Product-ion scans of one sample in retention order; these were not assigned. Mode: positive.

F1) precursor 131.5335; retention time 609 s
strong (>30%): 88.0042 97.0095 111.0202 115.9641
medium (5-30%): 74.0963 87.0040 89.0019 98.0072 106.0146
weak (<5%): 57.0702 75.0997 100.0139 112.0174 116.9723

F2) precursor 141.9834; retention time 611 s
strong (>30%): 118.9673
medium (5-30%): 59.9305 141.9831
weak (<5%): 52.9281 66.0347 116.9719 139.9879

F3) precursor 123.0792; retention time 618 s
strong (>30%): 82.0651

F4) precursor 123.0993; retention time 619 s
strong (>30%): 123.0997
medium (5-30%): 82.0651

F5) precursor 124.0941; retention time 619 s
strong (>30%): 124.0952
medium (5-30%): 82.0651 83.0604

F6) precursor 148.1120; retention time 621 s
strong (>30%): 123.9643
medium (5-30%): 64.9274 105.9536 124.9681 148.1120
weak (<5%): 82.9379 133.9602

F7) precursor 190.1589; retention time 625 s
strong (>30%): 108.9042 190.1587
medium (5-30%): 106.9044 149.9307 150.1275
weak (<5%): 77.9251 84.8700 147.9313 167.9404

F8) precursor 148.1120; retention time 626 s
strong (>30%): 123.9643 148.1120
medium (5-30%): 64.9274 105.9539 124.9679

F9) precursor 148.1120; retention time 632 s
strong (>30%): 123.9643 148.1120
medium (5-30%): 64.9275 105.9536 124.9682
weak (<5%): 108.0805

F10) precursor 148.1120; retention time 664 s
strong (>30%): 123.9643 148.1119
medium (5-30%): 64.9274 105.9536 124.9681

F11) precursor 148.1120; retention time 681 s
strong (>30%): 123.9644 148.1120
medium (5-30%): 64.9275 105.9537 124.9680
weak (<5%): 82.9380

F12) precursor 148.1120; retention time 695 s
strong (>30%): 123.9643 148.1120
medium (5-30%): 64.9275 105.9535 124.9682
weak (<5%): 82.9383 108.0809

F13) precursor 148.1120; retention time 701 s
strong (>30%): 123.9643 148.1120
medium (5-30%): 64.9274 105.9538 124.9678

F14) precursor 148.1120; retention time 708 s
strong (>30%): 123.9643
medium (5-30%): 64.9274 105.9536 124.9681 148.1119
weak (<5%): 82.9380

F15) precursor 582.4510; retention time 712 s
strong (>30%): 106.9506 174.9381 242.9252
medium (5-30%): 90.9769 158.9643 226.9514 305.1754 385.8209

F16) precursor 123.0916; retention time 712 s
strong (>30%): 123.0915
medium (5-30%): 83.0603

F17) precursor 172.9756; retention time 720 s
strong (>30%): 100.0243 118.0348 123.0402
medium (5-30%): 82.0138 116.9719 117.9695 118.9673 139.9878 140.9852 141.0508 148.9773 149.9597 172.9756
weak (<5%): 141.9829

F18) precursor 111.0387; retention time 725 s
strong (>30%): 88.0043 97.0096
medium (5-30%): 87.0041 89.0019 96.0093 98.0072
weak (<5%): 58.8878

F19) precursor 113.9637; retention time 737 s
strong (>30%): 71.0291 80.0343 91.0011
medium (5-30%): 72.9372 90.9477 91.9995 94.0449 100.0063
weak (<5%): 69.0336 70.0288 81.9956 100.0242 101.0047 113.9636

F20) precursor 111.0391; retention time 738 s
strong (>30%): 87.0040
medium (5-30%): 72.9372 88.0043 96.0092 97.0095
weak (<5%): 56.9650 70.0401 77.9984 89.0019 98.0073 106.0149

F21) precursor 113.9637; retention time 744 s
strong (>30%): 71.0291 72.9372 80.0343 91.0011
medium (5-30%): 69.0335 90.9476 91.9995 94.0451 100.0064 100.0244 113.9636
weak (<5%): 62.0239 70.0288 81.9957

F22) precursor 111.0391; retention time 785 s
strong (>30%): 87.0040
medium (5-30%): 72.9372 88.0042 96.0093 97.0095
weak (<5%): 56.9651 70.0399 70.9419 70.9579 77.9987 88.0232 90.9477 97.0284 99.0135

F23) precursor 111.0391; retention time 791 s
strong (>30%): 87.0040
medium (5-30%): 56.9651 72.9372 88.0041 96.0093 97.0095
weak (<5%): 70.9419 70.9579 77.9986 88.0231 90.9477 97.0286 98.0073 99.0133

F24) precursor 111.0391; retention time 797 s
strong (>30%): 87.0040
medium (5-30%): 56.9651 70.9419 72.9370 88.0041 88.0231 96.0093 97.0095
weak (<5%): 60.0446 70.9580 77.9987 90.9476 97.0282 99.0128

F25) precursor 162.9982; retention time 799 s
strong (>30%): 100.0243 105.0335 118.0348 121.9576 139.9821 140.0297
medium (5-30%): 80.9312 82.0138 84.9597 116.9659 123.0402 139.9680 140.9726 141.0507

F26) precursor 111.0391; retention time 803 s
strong (>30%): 87.0040
medium (5-30%): 56.9651 70.9418 70.9579 72.9371 88.0042 88.0230 96.0093 97.0095
weak (<5%): 60.0446 89.0019 97.0283 98.0072 99.0135

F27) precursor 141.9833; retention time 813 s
strong (>30%): 118.9674 120.0236
medium (5-30%): 59.9306 60.9580 72.9371 79.0179 88.0231 97.0077 100.0243 100.9569 113.9637 118.0350 131.9742 141.9836

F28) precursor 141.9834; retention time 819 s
strong (>30%): 118.9674 120.0236
medium (5-30%): 59.9305 60.9580 72.9372 97.0075 100.0243 100.9568 101.0249 113.9637 116.9724 118.0350 131.9743 141.9833

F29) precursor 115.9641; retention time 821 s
strong (>30%): 56.9651
medium (5-30%): 70.0652 74.9376 92.9481 115.9641
weak (<5%): 55.9348 57.9351 72.9371 73.9376 74.9754 90.9478 97.9913 110.9588

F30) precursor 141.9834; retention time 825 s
strong (>30%): 118.9674 120.0236
medium (5-30%): 59.9305 60.9579 72.9371 97.0076 100.0243 100.9568 113.9637 116.9721 118.0350 131.9742 141.9834
weak (<5%): 90.9476

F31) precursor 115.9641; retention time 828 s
strong (>30%): 56.9651
medium (5-30%): 70.0652 74.9376 92.9481 115.9641
weak (<5%): 55.9348 57.9351 72.9371 73.9376 74.9754 90.9478 97.9913 110.9588

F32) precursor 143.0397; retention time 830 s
strong (>30%): 84.9597 120.0236
medium (5-30%): 60.9579 79.0178 88.0231 97.0076 102.9702 113.9636 118.9674 120.9652 120.9808 125.9861
weak (<5%): 56.9651 59.9305

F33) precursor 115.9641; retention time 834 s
strong (>30%): 56.9651
medium (5-30%): 74.9376 92.9481 115.9641
weak (<5%): 55.9348 57.9351 70.0652 72.9372 73.9375 74.9753 90.9477 97.9913 110.9588

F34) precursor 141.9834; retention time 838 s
strong (>30%): 113.9637 118.9674 120.0236
medium (5-30%): 56.9425 59.9305 72.9371 90.9476 97.0074 100.0243 101.0251 116.9722 118.0349 131.9743 141.9835

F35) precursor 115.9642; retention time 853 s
strong (>30%): 56.9651
medium (5-30%): 55.9348 57.9351 70.0652 72.9372 74.9376 92.9481 115.9641
weak (<5%): 56.9426 73.9376 74.9755 90.9478 97.9913 113.9637

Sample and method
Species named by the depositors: Mammalia
Instrument: Q Exactive
Preparation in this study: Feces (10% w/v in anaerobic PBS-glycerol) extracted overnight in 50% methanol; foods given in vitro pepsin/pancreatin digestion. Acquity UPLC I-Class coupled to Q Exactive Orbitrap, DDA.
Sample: method: LC-MS/MS, Q Exactive, DDA; material: in vitro digested food; extract: 50% methanol
Data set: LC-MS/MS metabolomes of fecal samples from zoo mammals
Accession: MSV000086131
